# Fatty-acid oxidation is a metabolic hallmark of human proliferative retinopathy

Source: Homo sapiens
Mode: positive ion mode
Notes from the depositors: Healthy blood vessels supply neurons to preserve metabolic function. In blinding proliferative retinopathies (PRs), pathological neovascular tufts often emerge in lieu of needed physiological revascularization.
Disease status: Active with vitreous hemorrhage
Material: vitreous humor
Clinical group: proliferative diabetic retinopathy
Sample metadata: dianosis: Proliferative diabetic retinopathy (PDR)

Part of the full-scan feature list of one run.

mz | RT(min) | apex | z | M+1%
147.076 | 4.58 | 9.4e5 | - | -
84.044 | 4.58 | 6.3e5 | - | -
265.109 | 4.58 | 3.5e5 | - | -
129.066 | 4.59 | 1.8e6 | - | -
467.106 | 4.59 | 1.0e6 | 1 | 20
212.053 | 4.59 | 2.5e5 | - | -
283.072 | 4.59 | 1.9e5 | - | -
170.118 | 4.59 | 1.6e5 | - | -
151.168 | 4.59 | 1.5e5 | - | -
460.269 | 4.59 | 1.4e5 | - | -
217.089 | 4.59 | 2.1e5 | - | -
200.972 | 4.59 | 1.8e5 | - | -
173.081 | 4.59 | 1.4e5 | - | -
233.063 | 4.60 | 6.2e5 | - | -
158.154 | 4.60 | 3.3e5 | - | -
214.096 | 4.60 | 1.6e5 | - | -
309.156 | 4.60 | 1.4e5 | - | -
114.091 | 4.61 | 1.1e6 | - | -
303.074 | 4.61 | 1.0e6 | 1 | 13
136.076 | 4.61 | 9.1e5 | - | -
265.112 | 4.61 | 5.6e5 | - | -
279.132 | 4.61 | 3.0e5 | 1 | 15
215.089 | 4.61 | 2.8e5 | - | -
142.004 | 4.61 | 1.6e5 | - | -
265.107 | 4.62 | 1.8e5 | - | -
246.153 | 4.62 | 1.5e5 | - | -
221.065 | 4.62 | 1.1e5 | - | -
551.211 | 4.63 | 6.5e5 | 1 | 30
311.179 | 4.63 | 2.8e5 | - | -
142.996 | 4.63 | 1.1e5 | - | -
91.054 | 4.63 | 1.0e5 | - | -
265.126 | 4.64 | 8.2e5 | - | -
267.131 | 4.64 | 4.1e5 | 1 | 21
77.039 | 4.64 | 1.8e5 | - | -
127.112 | 4.64 | 1.6e5 | - | -
275.110 | 4.64 | 1.4e5 | - | -
228.123 | 4.64 | 1.0e5 | - | -
257.150 | 4.65 | 1.2e6 | 1 | 13
245.150 | 4.65 | 1.1e6 | - | -
84.044 | 4.65 | 1.1e6 | - | -
171.076 | 4.65 | 2.6e5 | - | -
288.097 | 4.65 | 2.3e5 | - | -
161.096 | 4.65 | 1.4e5 | - | -
91.054 | 4.65 | 1.2e5 | - | -
132.054 | 4.65 | 1.1e5 | - | -
71.774 | 4.65 | 1.0e5 | - | -
285.160 | 4.66 | 2.1e5 | - | -
137.046 | 4.66 | 1.2e5 | - | -
116.071 | 4.66 | 1.2e6 | - | -
136.076 | 4.66 | 1.2e6 | - | -
702.536 | 4.66 | 1.6e5 | - | -
215.087 | 4.66 | 1.3e5 | - | -
84.044 | 4.67 | 1.2e6 | - | -
266.116 | 4.67 | 8.2e5 | 1 | 11
219.113 | 4.67 | 5.3e5 | 1 | 16
101.071 | 4.67 | 2.1e5 | - | -
220.097 | 4.67 | 1.9e5 | - | -
91.053 | 4.67 | 1.2e5 | - | -
217.107 | 4.68 | 6.9e5 | - | -
101.060 | 4.68 | 1.9e5 | - | -
264.630 | 4.68 | 1.1e5 | - | -
307.026 | 4.68 | 1.0e5 | - | -
91.054 | 4.68 | 1.0e5 | - | -
182.962 | 4.69 | 2.4e5 | - | -
215.016 | 4.69 | 1.4e5 | - | -
137.079 | 4.69 | 1.1e5 | - | -
172.133 | 4.69 | 1.1e5 | - | -
159.030 | 4.70 | 5.5e5 | - | -
391.102 | 4.70 | 3.9e5 | 1 | 20
109.101 | 4.70 | 3.9e5 | - | -
304.129 | 4.70 | 2.9e5 | 1 | 20
284.062 | 4.70 | 1.8e5 | - | -
155.081 | 4.70 | 9.8e4 | - | -
688.520 | 4.70 | 9.8e4 | 1 | 59
182.067 | 4.71 | 7.8e5 | 1 | 8
372.100 | 4.71 | 1.3e5 | - | -
167.070 | 4.71 | 1.1e5 | - | -
122.024 | 4.71 | 1.0e5 | - | -
188.092 | 4.71 | 1.0e5 | - | -
144.065 | 4.72 | 1.5e6 | - | -
195.102 | 4.72 | 2.8e5 | - | -
353.087 | 4.72 | 1.5e5 | - | -
198.062 | 4.72 | 1.5e5 | - | -
180.052 | 4.72 | 1.3e5 | - | -
119.068 | 4.72 | 2.2e5 | - | -
156.042 | 4.72 | 1.5e5 | - | -
123.044 | 4.72 | 1.2e5 | - | -
143.107 | 4.72 | 1.1e5 | - | -
199.083 | 4.73 | 5.2e5 | - | -
171.088 | 4.73 | 2.1e5 | - | -
149.071 | 4.73 | 1.4e5 | - | -
177.164 | 4.73 | 1.2e5 | - | -
191.998 | 4.73 | 1.0e5 | - | -
453.167 | 4.73 | 1.0e5 | - | -
373.098 | 4.73 | 9.9e4 | - | -
275.993 | 4.74 | 5.3e5 | 1 | 8
331.105 | 4.74 | 5.0e5 | - | -
214.094 | 4.74 | 2.5e5 | - | -
216.096 | 4.74 | 2.1e5 | - | -
390.106 | 4.74 | 1.3e5 | - | -
180.065 | 4.75 | 5.8e5 | 1 | 12
229.988 | 4.75 | 3.9e5 | - | -
214.085 | 4.75 | 3.0e5 | - | -
226.107 | 4.75 | 2.7e5 | - | -
437.194 | 4.75 | 1.7e5 | - | -
77.039 | 4.75 | 1.7e5 | - | -
140.068 | 4.75 | 1.6e5 | - | -
317.020 | 4.75 | 1.3e5 | - | -
225.123 | 4.75 | 1.1e5 | - | -
165.983 | 4.76 | 4.0e5 | - | -
214.084 | 4.76 | 3.1e5 | - | -
432.033 | 4.76 | 1.1e5 | - | -
203.048 | 4.77 | 1.5e5 | - | -
163.060 | 4.78 | 1.0e6 | - | -
221.063 | 4.78 | 3.3e5 | - | -
415.212 | 4.78 | 2.5e5 | - | -
187.060 | 4.78 | 2.1e5 | - | -
203.048 | 4.78 | 1.6e5 | - | -
171.138 | 4.78 | 1.3e5 | - | -
197.129 | 4.78 | 1.1e5 | - | -
97.028 | 4.79 | 1.6e6 | - | -
109.028 | 4.79 | 7.6e5 | - | -
492.161 | 4.79 | 5.1e5 | 1 | 27
170.027 | 4.79 | 3.1e5 | - | -
126.022 | 4.79 | 2.1e5 | - | -
154.123 | 4.79 | 2.0e5 | - | -
299.103 | 4.79 | 1.3e5 | - | -
255.097 | 4.79 | 1.3e5 | - | -
215.095 | 4.79 | 1.1e5 | - | -
320.019 | 4.79 | 1.1e5 | - | -
169.028 | 4.79 | 1.0e5 | - | -
281.030 | 4.79 | 2.2e5 | - | -
87.044 | 4.79 | 1.9e5 | - | -
126.055 | 4.79 | 1.6e5 | - | -
377.069 | 4.79 | 1.4e5 | - | -
386.146 | 4.79 | 1.3e5 | - | -
372.114 | 4.79 | 1.2e5 | - | -
114.055 | 4.79 | 1.0e5 | - | -
497.117 | 4.80 | 2.4e5 | 1 | 24
114.066 | 4.80 | 2.2e5 | - | -
81.033 | 4.80 | 1.8e5 | - | -
111.020 | 4.80 | 1.1e5 | - | -
410.051 | 4.82 | 7.8e5 | - | -
199.101 | 4.82 | 4.1e5 | 1 | 19
233.956 | 4.82 | 3.1e5 | - | -
313.101 | 4.82 | 1.8e5 | - | -
290.076 | 4.82 | 1.5e5 | - | -
433.154 | 4.83 | 1.6e5 | - | -
86.032 | 4.83 | 1.4e5 | - | -
104.107 | 4.83 | 1.2e5 | - | -
168.066 | 4.83 | 1.1e5 | - | -
283.045 | 4.83 | 1.0e5 | - | -
99.044 | 4.84 | 2.8e5 | - | -
186.076 | 4.84 | 2.1e5 | - | -
146.053 | 4.84 | 1.6e5 | - | -
115.039 | 4.84 | 1.4e5 | - | -
127.039 | 4.85 | 1.7e6 | - | -
244.079 | 4.85 | 8.3e5 | 1 | 8
383.116 | 4.85 | 7.5e5 | 1 | 16
204.087 | 4.85 | 6.2e5 | - | -
365.105 | 4.85 | 5.0e5 | 1 | 15
290.009 | 4.85 | 4.3e5 | - | -
125.964 | 4.85 | 1.6e5 | - | -
77.039 | 4.85 | 1.6e5 | - | -
166.084 | 4.85 | 1.3e5 | - | -
354.072 | 4.85 | 1.0e5 | - | -
162.076 | 4.86 | 8.9e5 | 1 | 7
627.535 | 4.86 | 4.1e5 | 1 | 41
203.048 | 4.86 | 1.8e5 | 3 | 22
350.030 | 4.86 | 1.3e5 | - | -
166.991 | 4.86 | 1.2e5 | - | -
164.057 | 4.86 | 1.0e5 | - | -
371.101 | 4.86 | 5.1e5 | - | -
203.049 | 4.86 | 1.5e5 | 3 | 27
178.991 | 4.86 | 1.4e5 | - | -
283.104 | 4.87 | 4.0e5 | 1 | 18
154.990 | 4.87 | 1.6e5 | - | -
305.085 | 4.87 | 1.6e5 | - | -
302.009 | 4.87 | 1.4e5 | - | -
155.974 | 4.87 | 1.2e5 | - | -
142.086 | 4.87 | 1.0e5 | - | -
95.049 | 4.87 | 9.9e4 | - | -
281.113 | 4.88 | 1.0e6 | 1 | 14
138.043 | 4.88 | 7.2e5 | - | -
212.074 | 4.88 | 4.9e5 | - | -
200.044 | 4.88 | 2.6e5 | - | -
302.098 | 4.88 | 1.5e5 | - | -
294.003 | 4.88 | 1.5e5 | - | -
133.086 | 4.88 | 1.4e5 | - | -
411.054 | 4.88 | 9.9e4 | - | -
239.149 | 4.89 | 1.3e6 | 1 | 11
239.994 | 4.89 | 3.0e5 | - | -
324.080 | 4.89 | 2.8e5 | - | -
335.006 | 4.89 | 1.5e5 | - | -
170.056 | 4.89 | 1.4e5 | - | -
139.039 | 4.89 | 1.2e5 | - | -
271.084 | 4.89 | 1.0e5 | - | -
110.020 | 4.90 | 6.9e5 | - | -
98.512 | 4.90 | 5.4e5 | - | -
172.956 | 4.90 | 4.6e5 | - | -
113.964 | 4.90 | 1.9e5 | - | -
174.953 | 4.90 | 1.6e5 | - | -
131.930 | 4.90 | 1.2e5 | - | -
241.992 | 4.90 | 1.1e5 | - | -
160.097 | 4.91 | 4.5e5 | - | -
140.053 | 4.91 | 2.3e5 | - | -
205.082 | 4.91 | 2.0e5 | - | -
257.113 | 4.91 | 1.7e5 | - | -
214.155 | 4.92 | 6.6e5 | 1 | 11
122.024 | 4.92 | 3.8e5 | - | -
269.088 | 4.92 | 3.6e5 | 1 | 10
214.084 | 4.92 | 3.2e5 | - | -
223.081 | 4.92 | 2.6e5 | - | -
169.050 | 4.92 | 2.2e5 | - | -
77.039 | 4.92 | 1.8e5 | - | -
189.087 | 4.92 | 1.6e5 | - | -
120.066 | 4.92 | 1.3e5 | - | -
173.081 | 4.92 | 1.3e5 | - | -
190.090 | 4.92 | 1.2e5 | - | -
140.107 | 4.93 | 1.7e6 | - | -
123.092 | 4.93 | 6.9e5 | 1 | 8
160.023 | 4.93 | 3.6e5 | - | -
303.095 | 4.93 | 3.4e5 | 1 | 18
140.034 | 4.93 | 2.6e5 | - | -
244.093 | 4.93 | 1.8e5 | - | -
272.090 | 4.93 | 1.6e5 | - | -
112.050 | 4.93 | 1.5e5 | - | -
133.049 | 4.93 | 1.3e5 | - | -
175.002 | 4.93 | 1.0e5 | - | -
277.089 | 4.93 | 2.7e5 | - | -
215.016 | 4.93 | 1.4e5 | - | -
153.127 | 4.93 | 1.0e5 | - | -
259.104 | 4.94 | 5.0e5 | 1 | 11
212.074 | 4.94 | 3.9e5 | - | -
127.061 | 4.94 | 1.9e5 | - | -
347.095 | 4.94 | 1.3e5 | - | -
261.095 | 4.95 | 1.6e5 | - | -
221.065 | 4.95 | 1.3e5 | - | -
307.044 | 4.95 | 1.2e5 | - | -
293.074 | 4.96 | 1.7e6 | 1 | 11
159.030 | 4.96 | 4.4e5 | - | -
307.026 | 4.96 | 1.2e5 | - | -
199.108 | 4.97 | 9.2e5 | 1 | 9
205.118 | 4.97 | 2.5e5 | - | -
266.075 | 4.97 | 1.4e5 | - | -
219.026 | 4.99 | 1.4e5 | - | -
146.980 | 5.00 | 1.1e6 | - | -
159.030 | 5.00 | 4.7e5 | - | -
449.149 | 5.00 | 4.1e5 | 1 | 25
466.175 | 5.00 | 2.0e5 | 1 | 20
281.086 | 5.00 | 1.5e5 | - | -
185.092 | 5.00 | 5.3e5 | 1 | 8
119.016 | 5.00 | 2.7e5 | - | -
355.070 | 5.00 | 1.3e5 | - | -
137.027 | 5.01 | 3.7e5 | - | -
77.038 | 5.03 | 1.1e5 | - | -
146.980 | 5.05 | 1.2e6 | - | -
136.039 | 5.06 | 1.6e6 | - | -
154.069 | 5.06 | 6.7e5 | - | -
364.121 | 5.06 | 3.7e5 | - | -
213.123 | 5.06 | 2.7e5 | - | -
301.139 | 5.06 | 2.1e5 | - | -
426.324 | 5.06 | 1.1e5 | - | -
171.113 | 5.07 | 1.3e5 | - | -
77.039 | 5.07 | 1.3e5 | - | -
217.107 | 5.07 | 6.7e5 | - | -
184.058 | 5.07 | 1.5e5 | - | -
121.966 | 5.07 | 1.1e5 | - | -
215.095 | 5.08 | 1.5e5 | - | -
182.985 | 5.09 | 1.3e6 | - | -
128.107 | 5.09 | 2.1e5 | - | -
77.039 | 5.09 | 1.2e5 | - | -
110.020 | 5.10 | 4.9e5 | - | -
177.066 | 5.10 | 4.4e5 | 1 | 8
98.512 | 5.10 | 3.6e5 | - | -
172.956 | 5.10 | 3.3e5 | - | -
227.150 | 5.10 | 2.1e5 | - | -
131.930 | 5.10 | 1.1e5 | - | -
154.990 | 5.10 | 1.0e5 | - | -
217.107 | 5.12 | 6.2e5 | - | -
214.084 | 5.12 | 2.6e5 | - | -
173.081 | 5.12 | 1.1e5 | - | -
258.078 | 5.13 | 1.5e5 | - | -
158.118 | 5.13 | 1.1e5 | - | -
496.222 | 5.13 | 1.0e5 | - | -
183.113 | 5.14 | 6.8e5 | 1 | 10
451.165 | 5.14 | 5.2e5 | 1 | 19
320.097 | 5.14 | 1.7e5 | - | -
217.118 | 5.14 | 1.0e5 | - | -
298.115 | 5.14 | 3.1e5 | 1 | 14
166.072 | 5.16 | 3.0e5 | - | -
273.048 | 5.16 | 1.8e5 | - | -
173.081 | 5.16 | 1.2e5 | - | -
195.076 | 5.16 | 1.0e5 | - | -
109.032 | 5.17 | 2.2e5 | - | -
234.085 | 5.17 | 2.0e5 | - | -
233.063 | 5.19 | 1.5e6 | - | -
247.079 | 5.19 | 2.9e5 | - | -
189.073 | 5.19 | 1.3e5 | - | -
150.076 | 5.20 | 2.2e5 | - | -
80.948 | 5.20 | 1.4e5 | - | -
141.102 | 5.20 | 1.1e5 | - | -
227.175 | 5.20 | 2.9e5 | 1 | 17
215.064 | 5.20 | 2.4e5 | - | -
173.081 | 5.20 | 1.3e5 | - | -
364.121 | 5.21 | 1.4e6 | 1 | 12
110.020 | 5.21 | 1.1e6 | - | -
342.139 | 5.21 | 1.1e6 | - | -
172.956 | 5.21 | 9.4e5 | - | -
98.512 | 5.21 | 8.9e5 | - | -
162.076 | 5.21 | 8.8e5 | - | -
113.964 | 5.21 | 4.1e5 | - | -
138.995 | 5.21 | 4.1e5 | - | -
159.969 | 5.21 | 2.6e5 | - | -
174.953 | 5.21 | 2.4e5 | - | -
131.930 | 5.21 | 2.4e5 | - | -
181.988 | 5.21 | 1.3e5 | - | -
213.983 | 5.21 | 1.3e5 | - | -
111.020 | 5.21 | 9.9e4 | - | -
116.071 | 5.22 | 7.2e5 | 1 | 6
173.081 | 5.25 | 1.1e5 | - | -
146.980 | 5.26 | 1.3e6 | - | -
271.092 | 5.26 | 8.3e5 | 1 | 12
293.074 | 5.26 | 2.1e5 | 1 | 13
77.039 | 5.26 | 1.3e5 | - | -
201.984 | 5.27 | 2.7e5 | - | -
283.175 | 5.27 | 7.6e5 | 1 | 13
616.177 | 5.27 | 2.5e5 | 1 | 39
145.097 | 5.27 | 1.1e5 | - | -
451.165 | 5.28 | 7.7e5 | 1 | 21
300.202 | 5.28 | 4.3e5 | 1 | 14
190.050 | 5.28 | 2.9e5 | 1 | 11
128.071 | 5.28 | 2.1e5 | - | -
166.072 | 5.29 | 8.7e5 | - | -
214.084 | 5.29 | 2.6e5 | - | -
473.147 | 5.29 | 1.1e5 | - | -
279.095 | 5.29 | 1.1e5 | - | -
496.223 | 5.29 | 1.1e5 | - | -
188.054 | 5.30 | 3.7e5 | - | -
186.058 | 5.31 | 1.9e5 | - | -
125.071 | 5.31 | 1.1e5 | - | -
237.054 | 5.32 | 1.4e5 | - | -
320.097 | 5.32 | 1.2e5 | - | -
221.064 | 5.34 | 1.1e6 | 1 | 8
114.091 | 5.34 | 1.0e6 | - | -
243.046 | 5.34 | 2.0e5 | - | -
181.072 | 5.35 | 1.7e6 | 1 | 7
199.082 | 5.35 | 1.2e6 | 1 | 8
245.074 | 5.35 | 5.1e5 | 1 | 9
157.072 | 5.35 | 3.8e5 | - | -
178.090 | 5.35 | 1.4e5 | - | -
173.081 | 5.37 | 1.1e5 | - | -
100.112 | 5.38 | 6.2e5 | - | -
202.107 | 5.38 | 1.2e5 | - | -
550.629 | 5.39 | 1.4e6 | 1 | 36
505.390 | 5.39 | 1.5e5 | 2 | 36
228.173 | 5.40 | 9.5e5 | 1 | 14
163.042 | 5.40 | 7.3e5 | - | -
453.344 | 5.40 | 2.3e5 | - | -
227.565 | 5.40 | 2.1e5 | - | -
226.111 | 5.40 | 1.4e5 | - | -
226.788 | 5.40 | 1.4e5 | - | -
215.096 | 5.40 | 1.1e5 | - | -
448.337 | 5.40 | 1.0e5 | - | -
203.035 | 5.41 | 1.6e6 | 1 | 7
100.112 | 5.41 | 6.7e5 | - | -
180.088 | 5.41 | 3.0e5 | - | -
265.131 | 5.41 | 2.0e5 | - | -
776.558 | 5.41 | 1.2e5 | - | -
205.063 | 5.41 | 9.9e4 | - | -
312.130 | 5.41 | 4.9e5 | 1 | 19
522.597 | 5.41 | 4.0e5 | 1 | 44
334.112 | 5.41 | 3.3e5 | - | -
210.168 | 5.41 | 2.5e5 | - | -
272.233 | 5.41 | 2.4e5 | - | -
475.326 | 5.41 | 1.5e5 | - | -
102.091 | 5.41 | 1.3e5 | - | -
77.039 | 5.41 | 1.1e5 | - | -
162.076 | 5.42 | 3.9e5 | - | -
342.139 | 5.42 | 3.4e5 | - | -
752.559 | 5.42 | 2.9e5 | 1 | 57
133.032 | 5.42 | 1.5e5 | - | -
750.543 | 5.43 | 1.4e5 | 1 | 46
494.566 | 5.43 | 1.4e5 | - | -
126.055 | 5.44 | 2.0e5 | - | -
207.072 | 5.44 | 1.9e5 | - | -
778.574 | 5.44 | 1.2e5 | - | -
155.054 | 5.45 | 6.3e5 | - | -
248.064 | 5.46 | 6.4e5 | 1 | 9
214.085 | 5.46 | 2.0e5 | - | -
724.527 | 5.46 | 1.3e5 | 1 | 62
260.053 | 5.46 | 1.2e5 | - | -
157.097 | 5.46 | 1.0e5 | - | -
112.051 | 5.47 | 3.6e5 | - | -
766.538 | 5.47 | 1.3e5 | 1 | 42
141.004 | 5.47 | 1.2e5 | - | -
204.087 | 5.48 | 1.3e6 | 1 | 8
226.082 | 5.48 | 1.0e6 | 1 | 8
186.076 | 5.48 | 8.2e5 | 1 | 8
152.057 | 5.48 | 6.0e5 | - | -
